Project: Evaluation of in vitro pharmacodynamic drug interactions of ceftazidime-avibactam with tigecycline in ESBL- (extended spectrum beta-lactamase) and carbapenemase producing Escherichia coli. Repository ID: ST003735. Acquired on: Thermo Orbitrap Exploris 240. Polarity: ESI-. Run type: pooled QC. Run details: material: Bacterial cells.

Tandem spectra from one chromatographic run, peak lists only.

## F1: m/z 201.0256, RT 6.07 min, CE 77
ions <- data.frame(mz = c(59.0139, 157.0360, 201.0255),
  intensity = c(100, 7, 9))

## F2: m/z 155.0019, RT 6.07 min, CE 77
ions <- data.frame(mz = c(43.4979, 48.9990, 49.3795, 63.5159, 152.5165),
  intensity = c(80, 100, 92, 84, 82))

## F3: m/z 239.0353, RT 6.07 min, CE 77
ions <- data.frame(mz = c(61.9884, 64.1645, 72.9506, 87.2909, 97.6244),
  intensity = c(100, 7, 8, 7, 6))

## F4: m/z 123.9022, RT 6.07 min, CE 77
ions <- data.frame(mz = c(52.8790, 61.1739, 67.6298, 71.3419, 76.9399, 123.9023),
  intensity = c(8, 9, 9, 8, 8, 100))

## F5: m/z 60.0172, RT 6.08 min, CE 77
ions <- data.frame(mz = c(60.0173),
  intensity = c(100))

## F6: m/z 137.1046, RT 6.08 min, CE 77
ions <- data.frame(mz = c(46.0015, 93.0348, 137.1048),
  intensity = c(1, 4, 100))

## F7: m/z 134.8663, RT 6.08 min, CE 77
ions <- data.frame(mz = c(42.2452, 51.0109, 60.6881, 63.3878, 99.7085, 116.2508, 134.8657),
  intensity = c(3, 3, 3, 3, 3, 3, 100))

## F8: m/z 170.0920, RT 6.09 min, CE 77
ions <- data.frame(mz = c(72.0093, 90.0913, 109.0755, 153.0657, 170.0920),
  intensity = c(37, 9, 15, 100, 58))

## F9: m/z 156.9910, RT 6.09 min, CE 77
ions <- data.frame(mz = c(40.7901, 53.5268, 59.0139, 69.8457, 76.2445, 82.2334, 88.9406, 112.8122),
  intensity = c(6, 6, 100, 5, 6, 7, 7, 6))

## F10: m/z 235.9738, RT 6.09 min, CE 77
ions <- data.frame(mz = c(59.0139, 73.0861, 94.8810, 100.1260, 132.9710, 154.0583, 176.9619, 188.8235),
  intensity = c(100, 6, 6, 6, 7, 19, 7, 6))

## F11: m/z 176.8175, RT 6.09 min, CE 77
ions <- data.frame(mz = c(73.0720, 78.9191, 117.8653, 176.8174),
  intensity = c(11, 62, 8, 100))

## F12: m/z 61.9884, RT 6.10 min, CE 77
ions <- data.frame(mz = c(45.9935, 61.9884),
  intensity = c(7, 100))

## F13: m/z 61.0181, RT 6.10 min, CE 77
ions <- data.frame(mz = c(40.9381, 61.0181),
  intensity = c(1, 100))

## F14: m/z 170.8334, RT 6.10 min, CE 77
ions <- data.frame(mz = c(160.0058, 170.8335),
  intensity = c(7, 100))

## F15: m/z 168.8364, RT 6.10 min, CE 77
ions <- data.frame(mz = c(56.2528, 56.3407, 60.3384, 78.9130, 89.2789, 90.6438, 115.2262, 125.4330, 141.4336, 168.8366),
  intensity = c(8, 9, 9, 7, 8, 8, 9, 9, 10, 100))

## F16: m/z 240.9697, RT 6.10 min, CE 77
ions <- data.frame(mz = c(59.0139, 66.9488, 141.9496, 144.8455),
  intensity = c(100, 11, 8, 8))

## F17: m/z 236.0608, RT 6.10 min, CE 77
ions <- data.frame(mz = c(59.0139, 121.9082, 154.0577),
  intensity = c(100, 8, 17))

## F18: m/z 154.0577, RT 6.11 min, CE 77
ions <- data.frame(mz = c(47.9995, 154.0578),
  intensity = c(100, 4))

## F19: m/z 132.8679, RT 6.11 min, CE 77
ions <- data.frame(mz = c(109.7660, 132.8680),
  intensity = c(6, 100))

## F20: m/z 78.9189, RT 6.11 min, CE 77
ions <- data.frame(mz = c(41.7831, 44.2727, 58.4417, 61.1734, 78.9190),
  intensity = c(2, 3, 3, 2, 100))

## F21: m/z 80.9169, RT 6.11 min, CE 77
ions <- data.frame(mz = c(49.6276, 73.9134, 80.9170),
  intensity = c(3, 3, 100))

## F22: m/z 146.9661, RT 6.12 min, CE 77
ions <- data.frame(mz = c(45.9935, 61.9884),
  intensity = c(4, 100))

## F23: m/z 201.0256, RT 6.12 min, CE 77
ions <- data.frame(mz = c(59.0139, 157.0362, 201.0256),
  intensity = c(100, 7, 5))

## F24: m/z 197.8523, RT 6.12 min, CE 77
ions <- data.frame(mz = c(61.9885),
  intensity = c(100))

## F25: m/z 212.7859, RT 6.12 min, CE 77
ions <- data.frame(mz = c(78.9190, 212.7861),
  intensity = c(100, 27))

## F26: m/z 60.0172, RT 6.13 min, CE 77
ions <- data.frame(mz = c(60.0173),
  intensity = c(100))

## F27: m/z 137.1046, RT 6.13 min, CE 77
ions <- data.frame(mz = c(67.0868, 93.0348, 94.9815, 137.1047),
  intensity = c(1, 2, 1, 100))

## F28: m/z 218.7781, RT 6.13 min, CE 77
ions <- data.frame(mz = c(59.0142, 78.9190, 80.9169, 218.7785),
  intensity = c(4, 35, 100, 40))

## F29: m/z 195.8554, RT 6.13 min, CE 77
ions <- data.frame(mz = c(52.4136, 61.9884, 67.6885, 94.4355, 109.7955, 142.6708, 190.5104),
  intensity = c(4, 100, 4, 5, 4, 4, 4))

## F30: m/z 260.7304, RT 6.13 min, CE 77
ions <- data.frame(mz = c(54.6939, 71.3111, 78.9190, 80.9169, 125.5558, 172.2932, 260.7301),
  intensity = c(4, 4, 94, 100, 4, 4, 57))

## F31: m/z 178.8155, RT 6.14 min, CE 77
ions <- data.frame(mz = c(72.0737, 78.9190, 80.9168, 178.8153),
  intensity = c(3, 22, 25, 100))

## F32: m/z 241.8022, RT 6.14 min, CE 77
ions <- data.frame(mz = c(61.9884, 241.8026),
  intensity = c(100, 5))

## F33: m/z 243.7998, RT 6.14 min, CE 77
ions <- data.frame(mz = c(59.0139, 61.9884, 243.7999),
  intensity = c(4, 100, 6))

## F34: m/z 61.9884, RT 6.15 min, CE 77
ions <- data.frame(mz = c(45.9935, 61.9884),
  intensity = c(7, 100))

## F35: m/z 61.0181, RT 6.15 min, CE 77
ions <- data.frame(mz = c(58.9589, 61.0181),
  intensity = c(1, 100))

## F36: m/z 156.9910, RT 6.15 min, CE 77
ions <- data.frame(mz = c(42.5597, 42.7134, 57.1709, 59.0139, 62.6590, 83.4846, 96.7071, 140.1140),
  intensity = c(7, 7, 7, 100, 8, 6, 7, 7))

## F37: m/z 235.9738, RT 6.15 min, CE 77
ions <- data.frame(mz = c(51.2016, 59.0138, 90.5208, 154.0577),
  intensity = c(6, 100, 6, 33))

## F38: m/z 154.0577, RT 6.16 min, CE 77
ions <- data.frame(mz = c(47.9995, 154.0578),
  intensity = c(100, 6))

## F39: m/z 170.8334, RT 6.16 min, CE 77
ions <- data.frame(mz = c(43.0311, 158.8918, 170.8335),
  intensity = c(3, 3, 100))

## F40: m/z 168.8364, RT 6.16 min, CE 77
ions <- data.frame(mz = c(74.2526, 119.6735, 134.0567, 137.7171, 168.8365),
  intensity = c(4, 4, 4, 4, 100))

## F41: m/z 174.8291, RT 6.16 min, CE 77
ions <- data.frame(mz = c(47.6119, 59.0140, 68.4168, 172.8092, 174.8289),
  intensity = c(8, 10, 9, 8, 100))

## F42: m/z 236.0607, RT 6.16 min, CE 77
ions <- data.frame(mz = c(59.0139, 138.9194, 154.0572, 176.9642, 177.9343, 180.9772),
  intensity = c(100, 8, 40, 8, 8, 8))

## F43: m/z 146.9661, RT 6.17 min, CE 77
ions <- data.frame(mz = c(61.9884),
  intensity = c(100))

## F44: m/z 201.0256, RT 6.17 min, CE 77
ions <- data.frame(mz = c(59.0139, 157.0362, 201.0255),
  intensity = c(100, 7, 4))

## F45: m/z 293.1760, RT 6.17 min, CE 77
ions <- data.frame(mz = c(56.9085, 71.0140, 192.1172, 193.1607, 220.1471, 221.1546, 236.1055),
  intensity = c(4, 4, 6, 5, 56, 100, 61))

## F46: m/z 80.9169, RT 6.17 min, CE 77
ions <- data.frame(mz = c(40.5815, 40.6726, 46.5713, 52.8012, 69.5081, 76.1001, 80.9170),
  intensity = c(3, 3, 2, 3, 3, 2, 100))

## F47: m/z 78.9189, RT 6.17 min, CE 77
ions <- data.frame(mz = c(51.4759, 78.9190),
  intensity = c(3, 100))

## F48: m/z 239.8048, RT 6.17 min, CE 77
ions <- data.frame(mz = c(51.4399, 58.8916, 61.9884, 69.7334, 90.2988, 144.8288, 175.6945, 194.5792),
  intensity = c(6, 6, 100, 7, 6, 6, 6, 6))

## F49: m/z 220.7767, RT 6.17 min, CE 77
ions <- data.frame(mz = c(59.0140, 78.9191, 80.9169),
  intensity = c(10, 39, 100))

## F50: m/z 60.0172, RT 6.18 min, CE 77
ions <- data.frame(mz = c(60.0173),
  intensity = c(100))

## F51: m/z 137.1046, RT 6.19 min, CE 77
ions <- data.frame(mz = c(66.0081, 76.9698, 94.9809, 111.1519, 137.1047),
  intensity = c(1, 1, 1, 1, 100))
